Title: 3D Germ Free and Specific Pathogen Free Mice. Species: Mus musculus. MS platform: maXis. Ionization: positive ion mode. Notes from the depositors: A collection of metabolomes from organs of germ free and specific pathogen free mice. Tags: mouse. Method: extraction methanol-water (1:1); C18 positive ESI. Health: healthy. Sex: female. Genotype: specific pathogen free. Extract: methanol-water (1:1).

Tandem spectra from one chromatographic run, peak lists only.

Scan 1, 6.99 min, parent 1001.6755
ions = {104.0571: 11, 104.1068: 44, 184.0699: 11, 208.9178: 12, 333.2708: 11, 368.4500: 10, 480.3427: 47, 481.3524: 13, 485.2678: 18, 486.2579: 10, 502.3219: 13, 504.3421: 13, 507.2592: 9, 518.3252: 26, 522.3516: 95, 523.3641: 36, 524.3526: 10, 542.3579: 10, 544.3370: 100, 545.3405: 37, 572.3762: 9, 852.4818: 9}

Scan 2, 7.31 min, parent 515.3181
ions = {82.0750: 10, 89.0047: 8, 123.1136: 8, 130.0437: 9, 137.1309: 10, 181.0826: 9, 198.1366: 8, 198.9854: 9, 203.0494: 8, 234.1540: 9, 240.0984: 11, 259.0725: 9, 275.8188: 8, 339.2888: 10, 353.2369: 10, 354.2913: 9, 376.2362: 9, 421.2022: 9, 429.8460: 8, 491.3161: 8, 513.2784: 9, 515.3177: 100}

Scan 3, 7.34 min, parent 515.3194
ions = {98.9881: 10, 111.1159: 7, 127.8609: 7, 153.0674: 8, 157.1646: 8, 235.1315: 7, 237.9932: 7, 240.1446: 8, 257.2711: 8, 300.9414: 7, 313.2092: 7, 316.1572: 7, 339.2963: 7, 345.0064: 6, 353.1921: 7, 384.1275: 7, 425.5213: 7, 449.1562: 7, 455.3108: 7, 459.2516: 7, 508.8745: 7, 515.3181: 100}

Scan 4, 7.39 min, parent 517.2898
ions = {102.9611: 17, 105.9680: 14, 118.0845: 13, 138.0639: 13, 176.9924: 34, 178.9519: 14, 179.0424: 16, 195.0008: 45, 208.1143: 14, 216.1046: 14, 251.0262: 66, 251.0563: 25, 252.0281: 20, 273.1254: 13, 277.1781: 12, 313.2730: 14, 363.2756: 13, 425.2397: 27, 444.2749: 12, 463.1028: 15, 515.3174: 43, 517.2896: 100}

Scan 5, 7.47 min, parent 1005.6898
ions = {104.1063: 12, 104.1219: 10, 144.0719: 10, 229.0504: 10, 240.1136: 9, 420.2151: 9, 482.3182: 8, 482.3813: 9, 515.3299: 11, 524.3721: 100, 525.3721: 25, 525.4594: 12, 526.3773: 20, 538.4432: 9, 540.7797: 10, 543.8488: 10, 546.3520: 48, 547.3574: 34, 548.3438: 15, 604.3109: 9, 630.4275: 10, 719.4153: 9}

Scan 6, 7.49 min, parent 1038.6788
ions = {104.1056: 7, 177.1636: 7, 352.8479: 6, 379.6983: 6, 449.2861: 7, 449.3662: 6, 503.5827: 6, 515.3288: 13, 524.3737: 14, 525.3616: 6, 525.3888: 11, 541.3203: 7, 546.3533: 100, 546.4615: 10, 547.3519: 57, 548.3563: 8, 548.4521: 9, 627.4755: 10, 664.4081: 7, 692.3649: 7, 720.1241: 11, 721.2875: 7}

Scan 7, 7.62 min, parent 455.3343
ions = {95.0915: 8, 107.0880: 8, 109.0989: 8, 115.0389: 17, 119.0822: 9, 121.1013: 8, 149.0921: 8, 156.8557: 9, 178.0725: 8, 193.0519: 9, 207.1001: 8, 221.1357: 9, 235.1375: 8, 245.1608: 8, 301.2207: 8, 331.0063: 9, 337.1757: 8, 359.6695: 8, 363.2852: 16, 364.2949: 8, 364.8604: 8, 455.3337: 100}

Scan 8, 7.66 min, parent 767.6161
ions = {169.0288: 5, 184.0717: 5, 203.1747: 5, 294.3134: 13, 295.3192: 8, 312.3276: 10, 313.3369: 5, 321.2358: 9, 323.2568: 100, 324.2596: 17, 324.3236: 5, 325.2337: 12, 326.2364: 8, 345.2314: 5, 400.2484: 6, 427.3165: 8, 448.3242: 11, 465.3187: 5, 466.3279: 59, 467.3445: 41, 468.3479: 6, 469.2319: 16}

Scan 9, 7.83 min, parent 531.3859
ions = {104.1028: 11, 149.1311: 13, 161.1344: 12, 177.0661: 9, 188.1563: 12, 195.0042: 9, 197.1252: 10, 198.9042: 10, 203.1033: 14, 212.1019: 10, 217.1399: 11, 265.0581: 11, 269.0406: 13, 269.1319: 12, 363.3700: 9, 365.2002: 11, 433.2366: 11, 444.9075: 11, 469.2226: 9, 515.3571: 9, 529.3269: 10, 531.3851: 100}

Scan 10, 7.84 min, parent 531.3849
ions = {90.9980: 9, 103.0961: 11, 123.0761: 10, 126.9813: 12, 130.0891: 10, 138.0690: 11, 152.0754: 9, 155.0101: 14, 163.1136: 11, 180.0623: 13, 195.0041: 9, 251.0252: 10, 281.1496: 10, 283.2969: 11, 298.1169: 11, 306.2893: 9, 308.9599: 9, 329.0275: 10, 392.0613: 10, 443.2466: 9, 490.2724: 9, 531.3862: 100}

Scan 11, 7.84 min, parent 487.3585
ions = {109.0657: 12, 152.0215: 11, 187.0398: 8, 189.0925: 8, 195.0513: 11, 231.0677: 8, 240.2740: 8, 245.8804: 8, 249.2144: 9, 279.2264: 8, 280.1606: 11, 342.1656: 9, 345.1357: 9, 356.0898: 13, 371.2750: 9, 387.2389: 9, 394.7384: 10, 410.1424: 9, 428.2649: 23, 443.1688: 10, 447.0145: 8, 487.3612: 100}

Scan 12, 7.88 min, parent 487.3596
ions = {102.0472: 7, 126.9858: 6, 156.0775: 6, 169.0463: 7, 175.9594: 9, 179.0766: 7, 191.0437: 8, 199.9623: 6, 215.1378: 6, 243.2938: 7, 249.1045: 6, 257.1531: 7, 272.9869: 6, 306.2057: 7, 319.1859: 6, 322.2729: 8, 324.3423: 6, 361.2848: 6, 418.2130: 6, 420.1747: 6, 435.4526: 6, 487.3602: 100}

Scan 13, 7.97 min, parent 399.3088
ions = {95.0896: 10, 109.0947: 12, 147.1181: 12, 149.1334: 9, 160.1227: 9, 162.9943: 9, 175.0903: 13, 180.1343: 10, 181.1014: 11, 188.1452: 13, 201.1222: 11, 207.1402: 12, 225.0460: 8, 290.1634: 9, 299.0478: 9, 307.2607: 8, 343.1517: 11, 362.3095: 9, 370.1421: 10, 383.1425: 11, 397.2384: 8, 399.3086: 100}

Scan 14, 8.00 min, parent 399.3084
ions = {108.9849: 8, 121.0996: 10, 135.0812: 11, 153.1292: 9, 161.1371: 14, 175.1407: 11, 213.1196: 9, 213.2153: 22, 215.1791: 8, 293.2024: 12, 296.2944: 10, 297.3080: 8, 309.8522: 14, 310.1847: 8, 311.2534: 8, 354.2321: 11, 357.2240: 11, 358.2391: 14, 379.2892: 10, 379.3318: 10, 383.1471: 9, 399.3062: 100}

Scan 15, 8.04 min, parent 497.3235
ions = {95.0432: 15, 98.9836: 53, 104.1058: 15, 121.0666: 14, 124.8956: 13, 124.9368: 13, 140.0751: 13, 155.0104: 100, 156.0081: 16, 173.0155: 14, 175.0274: 14, 184.0735: 29, 184.0949: 13, 185.0809: 17, 221.1263: 15, 229.0511: 15, 239.1324: 14, 257.1247: 14, 259.2072: 13, 289.2839: 13, 315.1897: 15, 362.1964: 13}

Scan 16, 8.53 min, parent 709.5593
ions = {102.0714: 4, 123.1225: 4, 132.0691: 4, 176.0703: 4, 184.0724: 24, 185.0779: 6, 202.1412: 3, 230.9409: 4, 309.8202: 3, 349.2132: 5, 350.2009: 4, 351.2444: 10, 351.2780: 3, 353.2658: 86, 354.2688: 19, 378.3384: 3, 379.2807: 100, 379.3354: 5, 380.2850: 19, 380.3773: 4, 382.2972: 3, 559.4008: 3}

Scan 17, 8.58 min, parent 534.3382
ions = {114.0730: 11, 119.0908: 8, 166.9566: 8, 222.1080: 30, 223.1152: 9, 277.2234: 8, 283.1394: 9, 366.1517: 25, 375.2457: 8, 422.2138: 23, 423.2176: 11, 437.2664: 15, 478.2803: 12, 479.2720: 9, 493.2254: 13, 494.1087: 8, 508.2466: 13, 509.2915: 13, 510.2977: 18, 522.2622: 11, 532.3167: 9, 534.3380: 100}

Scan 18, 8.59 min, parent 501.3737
ions = {89.0572: 13, 133.1035: 11, 142.9550: 12, 183.0620: 10, 184.0712: 14, 186.0216: 11, 193.1982: 13, 195.0122: 11, 211.1008: 13, 216.0921: 11, 231.0856: 11, 233.1177: 10, 265.2519: 11, 311.2455: 14, 337.2083: 11, 344.1943: 13, 349.6648: 13, 355.2607: 11, 365.1411: 14, 372.2060: 14, 499.3373: 22, 501.3710: 100}

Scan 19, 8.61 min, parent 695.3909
ions = {159.0965: 9, 174.9847: 9, 185.0709: 9, 189.0921: 10, 230.9917: 10, 282.3167: 11, 293.1635: 11, 305.1416: 9, 335.1523: 10, 337.1707: 25, 338.1649: 10, 340.1646: 19, 383.4724: 9, 401.1097: 11, 413.2875: 11, 414.2297: 14, 458.4330: 11, 638.3925: 10, 691.5488: 9, 693.4395: 11, 693.8403: 10, 695.3918: 100}

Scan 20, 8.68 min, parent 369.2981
ions = {97.0969: 10, 109.0971: 13, 119.0847: 17, 143.0839: 20, 146.9763: 14, 165.8725: 13, 179.1783: 9, 188.1075: 14, 198.1931: 13, 200.1485: 12, 212.1979: 13, 259.1277: 12, 281.1370: 11, 305.2855: 16, 323.9639: 13, 324.3230: 59, 325.3282: 18, 326.2829: 12, 326.3440: 11, 328.2320: 10, 332.3105: 9, 369.2995: 100}

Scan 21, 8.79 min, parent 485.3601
ions = {105.9024: 9, 153.1289: 12, 177.1666: 11, 187.1514: 16, 190.1187: 20, 191.1923: 10, 201.1645: 13, 202.1695: 10, 207.0630: 10, 208.1383: 10, 215.0126: 12, 237.1293: 9, 254.1434: 9, 277.0120: 11, 303.2460: 10, 307.9058: 10, 313.2621: 9, 328.9952: 10, 367.0357: 11, 409.3700: 12, 429.3353: 10, 485.3591: 100}

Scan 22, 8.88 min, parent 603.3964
ions = {104.9756: 16, 135.1065: 14, 195.1039: 14, 218.1337: 15, 223.1474: 16, 269.1614: 14, 325.2163: 21, 330.1713: 18, 333.1382: 15, 333.1833: 16, 387.2775: 14, 391.2468: 15, 409.2718: 41, 425.9436: 15, 491.2743: 29, 505.4138: 14, 521.3936: 21, 542.3527: 20, 543.3617: 29, 544.3825: 26, 546.2902: 14, 603.3988: 100}

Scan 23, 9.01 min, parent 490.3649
ions = {104.1018: 9, 129.0707: 9, 135.0787: 10, 137.1404: 10, 157.1000: 10, 181.1096: 9, 195.0793: 10, 211.0091: 9, 251.0494: 9, 294.1390: 9, 328.3323: 11, 380.2211: 10, 415.6564: 10, 431.3026: 10, 449.3389: 82, 450.3436: 45, 467.3476: 100, 468.3532: 38, 469.3585: 17, 487.3708: 10, 488.2460: 11, 488.3543: 14}

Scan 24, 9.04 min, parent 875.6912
ions = {88.0455: 7, 146.9835: 7, 157.1177: 7, 313.9247: 7, 405.7271: 7, 426.1255: 9, 428.9780: 10, 446.3477: 8, 448.3490: 8, 448.9090: 8, 449.3391: 100, 450.3438: 46, 451.3462: 13, 453.2533: 8, 467.3490: 69, 467.4625: 9, 468.3526: 31, 472.0784: 8, 473.4702: 8, 535.1337: 7, 582.8640: 9, 610.0489: 8}

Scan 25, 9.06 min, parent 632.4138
ions = {99.0795: 5, 125.0960: 5, 155.0070: 6, 176.0655: 5, 188.0450: 6, 234.1518: 6, 235.1536: 6, 349.1505: 7, 377.2469: 8, 460.2700: 18, 515.3282: 5, 520.2830: 13, 570.3620: 6, 572.2352: 6, 572.3927: 20, 573.4042: 8, 589.3756: 5, 617.5103: 6, 629.4228: 5, 630.3960: 15, 630.5125: 5, 632.4160: 100}

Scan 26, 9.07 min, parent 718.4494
ions = {136.0718: 8, 149.1337: 9, 184.0743: 29, 239.0896: 12, 279.8584: 9, 349.1065: 9, 375.2873: 9, 388.2965: 11, 467.3261: 9, 503.3083: 13, 546.3032: 12, 547.3001: 11, 575.4958: 11, 576.5156: 10, 577.5139: 17, 606.3404: 8, 658.4318: 21, 659.4398: 11, 715.4467: 13, 716.4417: 17, 716.4744: 16, 718.4529: 100}

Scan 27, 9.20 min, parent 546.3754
ions = {133.1036: 13, 153.0969: 13, 176.0755: 13, 179.0661: 15, 179.1060: 13, 216.1391: 13, 254.1085: 16, 266.0718: 16, 269.9640: 14, 277.1972: 16, 310.2051: 12, 321.1142: 12, 360.3221: 14, 409.2895: 14, 416.2370: 13, 419.2667: 12, 426.3173: 12, 434.2462: 34, 434.2890: 12, 457.3409: 12, 501.3690: 13, 546.3759: 100}

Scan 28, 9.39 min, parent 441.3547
ions = {83.0087: 11, 132.1169: 17, 151.1159: 9, 160.0737: 11, 167.0312: 10, 177.0871: 9, 193.1596: 9, 203.1824: 10, 213.0988: 11, 213.1684: 9, 221.1564: 11, 227.1861: 10, 341.1990: 9, 353.3564: 9, 353.6927: 11, 386.1051: 10, 401.7875: 8, 424.2018: 9, 426.3540: 11, 439.2604: 10, 439.3146: 10, 441.3546: 100}

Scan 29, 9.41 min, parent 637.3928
ions = {145.1839: 14, 182.0874: 12, 193.0606: 12, 209.0839: 11, 211.0970: 100, 212.0977: 23, 223.1181: 13, 251.0878: 24, 253.1022: 14, 262.1817: 16, 271.1225: 21, 292.1588: 22, 302.8274: 13, 465.2503: 16, 471.2749: 13, 498.3565: 11, 576.3801: 18, 576.4120: 19, 577.3875: 14, 579.3508: 11, 635.3933: 17, 637.3956: 48}

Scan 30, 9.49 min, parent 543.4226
ions = {93.0731: 13, 110.0585: 12, 133.0879: 11, 139.0408: 11, 151.0773: 12, 156.0667: 21, 165.0696: 15, 173.1315: 11, 183.0682: 22, 185.0814: 22, 191.1845: 12, 217.8263: 17, 225.0765: 11, 237.0839: 17, 240.1213: 29, 255.1655: 12, 258.1302: 24, 259.1353: 11, 264.2664: 11, 284.3023: 12, 482.3824: 17, 543.4236: 100}

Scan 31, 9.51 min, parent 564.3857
ions = {105.0736: 12, 117.0606: 12, 156.0653: 17, 185.0986: 13, 218.1131: 13, 258.1284: 13, 265.2492: 11, 286.8044: 12, 292.1854: 12, 292.2092: 15, 322.1869: 20, 370.2560: 29, 371.2650: 20, 392.2388: 15, 398.2062: 13, 452.2658: 22, 482.3823: 100, 498.1700: 12, 504.3660: 31, 505.3716: 15, 561.3392: 33, 564.3835: 68}

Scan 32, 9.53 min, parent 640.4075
ions = {87.0477: 16, 99.0791: 16, 145.0858: 19, 168.0992: 16, 171.1047: 19, 203.1277: 27, 204.1243: 16, 211.0971: 36, 221.1328: 16, 258.1551: 18, 280.1339: 17, 287.6901: 18, 332.2589: 16, 341.1625: 18, 375.7044: 16, 468.3615: 18, 535.4175: 18, 582.4354: 18, 613.6317: 16, 637.3940: 41, 638.3880: 23, 640.4070: 100}

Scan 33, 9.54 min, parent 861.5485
ions = {104.1058: 20, 136.9611: 21, 159.1420: 21, 184.0712: 50, 285.0192: 18, 415.1730: 100, 416.1804: 22, 417.1812: 24, 455.0058: 20, 471.2371: 32, 472.2394: 32, 527.3005: 65, 528.3043: 30, 529.4363: 19, 552.3518: 23, 581.2360: 59, 582.2313: 22, 619.2893: 31, 637.2955: 25, 639.4089: 18, 675.3766: 28, 731.4062: 23}

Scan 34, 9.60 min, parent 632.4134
ions = {87.0445: 18, 237.1537: 14, 252.2742: 17, 255.1521: 16, 266.1403: 22, 267.1410: 17, 269.0992: 14, 293.1680: 19, 299.0616: 15, 309.3060: 14, 357.0668: 15, 437.2051: 17, 516.3456: 27, 569.4598: 17, 570.3804: 15, 571.4443: 15, 590.4264: 15, 616.1655: 15, 629.4589: 17, 630.3964: 29, 630.4433: 15, 632.4136: 100}

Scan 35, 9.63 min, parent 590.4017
ions = {123.0829: 11, 148.9322: 11, 180.1025: 9, 195.0404: 10, 199.1006: 10, 209.0473: 13, 210.0775: 10, 222.1158: 12, 266.1759: 10, 270.0720: 10, 278.1764: 11, 283.2905: 14, 309.3152: 17, 310.3126: 12, 313.1990: 9, 316.1823: 11, 432.3145: 11, 472.4016: 11, 478.2885: 15, 545.2740: 11, 587.5633: 12, 590.4011: 100}

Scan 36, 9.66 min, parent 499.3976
ions = {104.1162: 9, 157.1127: 10, 158.9291: 9, 175.0329: 8, 183.0626: 8, 183.1164: 10, 213.0530: 7, 214.2122: 8, 217.9407: 9, 241.1104: 7, 243.1519: 10, 264.2146: 8, 267.2963: 7, 312.2328: 7, 353.2250: 10, 393.7251: 8, 411.2715: 8, 414.1710: 9, 454.3542: 7, 496.5437: 7, 497.3413: 10, 499.4000: 100}

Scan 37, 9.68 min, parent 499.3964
ions = {127.0419: 8, 161.1319: 7, 184.9417: 7, 194.1087: 6, 201.0350: 7, 235.1256: 6, 268.9461: 6, 311.2180: 6, 321.3995: 6, 369.2251: 6, 379.3043: 6, 387.1727: 6, 388.2021: 7, 390.1393: 8, 391.1451: 7, 393.1414: 8, 406.1990: 7, 441.3215: 9, 459.3457: 7, 462.8202: 6, 496.3612: 7, 499.3954: 100}

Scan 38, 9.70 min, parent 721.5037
ions = {184.0734: 99, 185.0762: 10, 187.1241: 11, 292.8412: 10, 310.1666: 12, 359.2023: 13, 361.2810: 13, 380.2144: 16, 420.2400: 10, 495.2640: 12, 537.3096: 12, 540.8450: 10, 551.3268: 41, 577.5091: 13, 578.5197: 21, 607.3899: 36, 608.3771: 10, 663.4524: 38, 664.4517: 28, 679.4727: 10, 685.4348: 100, 686.4413: 17}

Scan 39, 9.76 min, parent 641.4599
ions = {205.1194: 17, 216.1382: 21, 235.1350: 16, 244.1376: 18, 260.1357: 16, 262.1389: 37, 278.1382: 18, 280.1524: 100, 281.1348: 19, 281.1577: 17, 298.1646: 41, 300.2860: 16, 340.1731: 16, 389.1972: 19, 472.2610: 15, 477.3196: 88, 478.3237: 16, 479.3243: 20, 532.2889: 15, 584.3920: 16, 622.6240: 16, 639.4324: 35}

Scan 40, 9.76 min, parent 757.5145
ions = {85.1045: 13, 117.0923: 43, 157.1046: 15, 175.1326: 16, 176.1308: 14, 184.0729: 100, 185.0729: 20, 186.1236: 38, 206.1428: 15, 215.1421: 30, 244.1592: 14, 273.1868: 13, 361.1638: 15, 405.2094: 14, 614.5565: 13, 615.5676: 16, 627.0732: 13, 663.4664: 16, 754.5477: 15, 755.4501: 17, 755.5363: 18, 757.5180: 49}

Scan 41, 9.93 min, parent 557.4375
ions = {164.1436: 12, 177.1244: 10, 189.1146: 10, 191.1072: 10, 207.1261: 10, 210.0948: 11, 213.0063: 10, 236.1281: 12, 276.1263: 11, 279.0972: 9, 416.0213: 10, 420.0082: 9, 446.2547: 12, 448.2652: 18, 491.7662: 13, 498.3530: 14, 515.3212: 11, 551.8591: 10, 553.8438: 10, 555.3594: 12, 555.4139: 21, 557.4393: 100}

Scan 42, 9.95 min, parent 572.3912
ions = {87.0425: 12, 177.0987: 10, 178.0912: 10, 194.0809: 10, 202.1244: 13, 203.1134: 11, 220.1320: 10, 223.0526: 10, 248.1309: 12, 251.1261: 10, 263.2034: 10, 266.1369: 28, 347.7591: 11, 348.1356: 10, 374.8073: 11, 400.2525: 10, 460.2678: 38, 461.2727: 12, 500.8975: 10, 512.3716: 27, 513.3707: 24, 572.3919: 100}

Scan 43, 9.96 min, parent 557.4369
ions = {83.0685: 10, 109.1176: 11, 135.0440: 11, 138.0637: 10, 165.0463: 9, 230.1532: 11, 253.1715: 10, 255.1490: 10, 261.1501: 11, 264.8639: 10, 281.2931: 10, 317.1827: 10, 319.2434: 10, 356.2135: 10, 386.2231: 13, 387.2293: 16, 443.2887: 10, 446.2532: 16, 498.3517: 23, 500.3638: 11, 535.8870: 11, 557.4406: 100}

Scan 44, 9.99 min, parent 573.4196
ions = {115.1071: 10, 118.0885: 9, 152.1243: 9, 158.0279: 10, 165.0894: 9, 172.0288: 9, 177.0834: 15, 194.0972: 10, 223.0604: 15, 239.0490: 11, 248.0894: 28, 248.1300: 12, 331.2324: 36, 359.2296: 29, 377.2372: 10, 407.7984: 9, 414.1250: 9, 460.2607: 10, 461.2980: 45, 512.3732: 12, 571.4104: 12, 573.4225: 100}

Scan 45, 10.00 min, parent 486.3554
ions = {93.0708: 14, 176.9971: 11, 184.8862: 12, 202.2144: 17, 205.1621: 12, 215.0648: 14, 228.2359: 9, 245.0922: 14, 248.2266: 12, 265.0641: 16, 299.1541: 11, 363.2899: 10, 374.2364: 21, 374.2874: 12, 375.2291: 17, 377.1859: 10, 377.2159: 10, 388.1779: 12, 426.2511: 12, 445.0241: 13, 480.8022: 10, 486.3566: 100}

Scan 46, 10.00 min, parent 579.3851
ions = {121.1036: 10, 125.0754: 8, 143.1143: 10, 158.1229: 7, 165.0869: 11, 172.0367: 7, 178.0989: 10, 185.8915: 8, 201.1304: 10, 281.2493: 7, 282.9019: 7, 409.2027: 8, 465.2450: 9, 466.2469: 12, 467.2618: 12, 469.2607: 11, 489.3217: 7, 519.3727: 9, 564.3806: 8, 576.4869: 7, 577.3702: 17, 579.3868: 100}

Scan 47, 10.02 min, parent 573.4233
ions = {166.0206: 10, 177.0875: 19, 182.1274: 9, 193.1211: 23, 196.0714: 9, 220.0935: 16, 247.1082: 26, 248.0855: 20, 249.0825: 9, 266.1141: 11, 266.1480: 12, 313.2690: 9, 331.2345: 17, 332.2334: 11, 349.1783: 11, 359.2299: 15, 360.2578: 14, 377.2340: 13, 460.2684: 24, 461.2943: 23, 571.4198: 13, 573.4218: 100}

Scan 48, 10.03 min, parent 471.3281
ions = {101.0576: 11, 119.0887: 13, 131.0931: 14, 134.0248: 12, 154.0823: 13, 181.0880: 12, 185.0984: 12, 188.1179: 16, 247.1444: 14, 270.9970: 10, 291.7977: 10, 341.3791: 11, 361.2206: 9, 377.0078: 14, 377.3706: 10, 408.2725: 12, 413.2359: 10, 428.2854: 11, 469.3242: 10, 469.3377: 12, 469.3716: 13, 471.3274: 100}

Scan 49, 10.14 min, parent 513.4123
ions = {109.1072: 2, 139.0768: 3, 162.9054: 2, 214.0429: 3, 222.8684: 3, 245.1484: 3, 246.8039: 3, 267.8516: 2, 302.8998: 2, 318.7923: 3, 319.8011: 2, 335.2112: 3, 347.1920: 2, 352.2364: 2, 357.2420: 3, 381.7988: 2, 408.7854: 2, 425.7961: 3, 436.9804: 3, 469.3366: 3, 475.3420: 2, 513.4110: 100}

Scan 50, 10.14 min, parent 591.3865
ions = {175.0379: 10, 179.1006: 8, 184.8848: 8, 187.1513: 7, 193.0500: 18, 211.0598: 12, 229.0710: 19, 267.1216: 8, 285.1336: 9, 305.1284: 9, 310.3112: 26, 311.3134: 12, 327.3416: 11, 367.1307: 8, 419.2454: 18, 479.2580: 21, 480.2624: 10, 531.3640: 21, 532.3659: 7, 589.3489: 12, 589.3854: 9, 591.3824: 100}

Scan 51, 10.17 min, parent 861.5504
ions = {163.1138: 12, 415.1754: 94, 416.1763: 20, 417.1765: 12, 471.2388: 100, 472.2414: 33, 527.3000: 97, 527.3752: 9, 528.3013: 26, 529.2991: 13, 563.2271: 21, 581.2357: 26, 582.2393: 20, 619.2941: 22, 620.2956: 10, 637.2945: 27, 638.3049: 19, 676.3531: 12, 693.3642: 11, 732.4210: 11, 733.4085: 9, 861.5531: 29}

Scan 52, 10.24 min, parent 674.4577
ions = {88.0471: 13, 109.0241: 10, 182.0656: 11, 223.0939: 10, 238.0697: 10, 277.1507: 12, 294.1356: 30, 312.1379: 18, 335.2200: 24, 336.2213: 19, 350.1985: 10, 391.2794: 32, 392.2897: 18, 421.2561: 18, 422.2465: 15, 471.0625: 11, 477.3217: 21, 481.3125: 11, 593.4583: 12, 671.7665: 11, 672.4571: 17, 674.4598: 100}

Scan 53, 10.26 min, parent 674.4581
ions = {119.0930: 19, 134.0225: 19, 207.1716: 19, 245.0457: 21, 250.1448: 59, 251.1448: 21, 255.2726: 26, 271.0951: 20, 292.1068: 20, 293.1687: 48, 294.1332: 67, 318.2955: 23, 335.2207: 33, 353.1136: 22, 371.2289: 22, 390.2252: 21, 391.2810: 22, 421.2599: 28, 421.3367: 26, 477.3234: 37, 485.2980: 21, 674.4601: 100}

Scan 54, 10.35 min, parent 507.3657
ions = {158.9693: 14, 186.9043: 11, 213.7905: 11, 221.1480: 13, 264.1175: 11, 271.1645: 14, 282.0374: 16, 284.1077: 15, 298.1140: 11, 315.8115: 10, 321.1754: 13, 335.2228: 14, 361.7921: 12, 381.3371: 13, 395.2376: 16, 458.2802: 10, 469.3782: 10, 504.2717: 10, 504.3118: 21, 505.3584: 40, 505.3925: 12, 507.3639: 100}

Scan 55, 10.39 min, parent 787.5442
ions = {146.9808: 7, 184.0734: 100, 185.0795: 14, 229.1350: 8, 263.8329: 10, 284.8046: 10, 318.9344: 7, 390.2569: 8, 409.2574: 7, 449.3503: 7, 459.3285: 8, 592.9359: 8, 603.0418: 8, 603.5494: 11, 617.5013: 10, 643.5527: 8, 706.5362: 8, 722.9877: 8, 756.4877: 9, 763.5152: 8, 784.6025: 8, 787.5413: 15}

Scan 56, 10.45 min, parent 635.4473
ions = {121.1016: 11, 184.8930: 11, 202.1384: 14, 203.1316: 10, 218.1163: 13, 223.0674: 13, 238.2599: 10, 240.1109: 10, 240.8846: 13, 244.8530: 12, 245.0801: 12, 252.2804: 12, 266.1562: 11, 268.1577: 10, 299.0376: 10, 409.1851: 15, 521.3076: 27, 523.3298: 19, 589.4560: 12, 617.9186: 13, 633.4366: 44, 635.4469: 100}

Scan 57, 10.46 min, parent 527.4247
ions = {101.0717: 11, 123.0806: 14, 184.8957: 13, 188.9152: 11, 239.0862: 9, 242.8508: 12, 263.0908: 9, 301.0760: 12, 387.2899: 11, 456.3724: 9, 458.2981: 9, 458.3619: 9, 471.3477: 9, 511.4744: 10, 524.3171: 10, 524.3498: 11, 525.1459: 11, 525.2643: 10, 525.3494: 12, 525.4750: 12, 525.8112: 10, 527.4249: 100}

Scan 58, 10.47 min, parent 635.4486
ions = {99.0871: 13, 114.1284: 12, 181.0854: 13, 237.0528: 14, 264.2642: 13, 285.8556: 13, 339.3074: 14, 349.1581: 13, 382.8121: 11, 391.0585: 12, 391.1770: 11, 393.1920: 13, 409.1830: 13, 459.3414: 14, 467.3091: 11, 505.3115: 13, 506.3140: 11, 521.3127: 17, 523.3221: 24, 588.0526: 12, 633.4384: 100, 635.4509: 86}

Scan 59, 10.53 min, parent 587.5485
ions = {131.0655: 11, 163.0752: 11, 164.9233: 12, 193.1621: 14, 209.0783: 11, 222.1208: 14, 227.0869: 12, 239.1276: 12, 250.9712: 10, 308.9384: 10, 310.2538: 11, 316.1248: 10, 345.2827: 10, 387.2499: 10, 409.2444: 12, 409.3220: 12, 410.3200: 23, 416.2552: 13, 431.2724: 12, 585.2922: 12, 585.4172: 19, 587.5459: 100}

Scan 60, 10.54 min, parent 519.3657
ions = {132.9912: 12, 184.8875: 10, 191.1069: 10, 207.1745: 13, 237.1414: 19, 253.1745: 12, 283.0459: 11, 283.0894: 11, 295.1125: 22, 305.9936: 12, 377.2625: 10, 407.2374: 30, 408.2488: 14, 419.8977: 13, 427.2904: 14, 473.2958: 12, 500.2968: 10, 516.3608: 20, 517.3264: 12, 517.3708: 11, 517.4205: 23, 519.3619: 100}
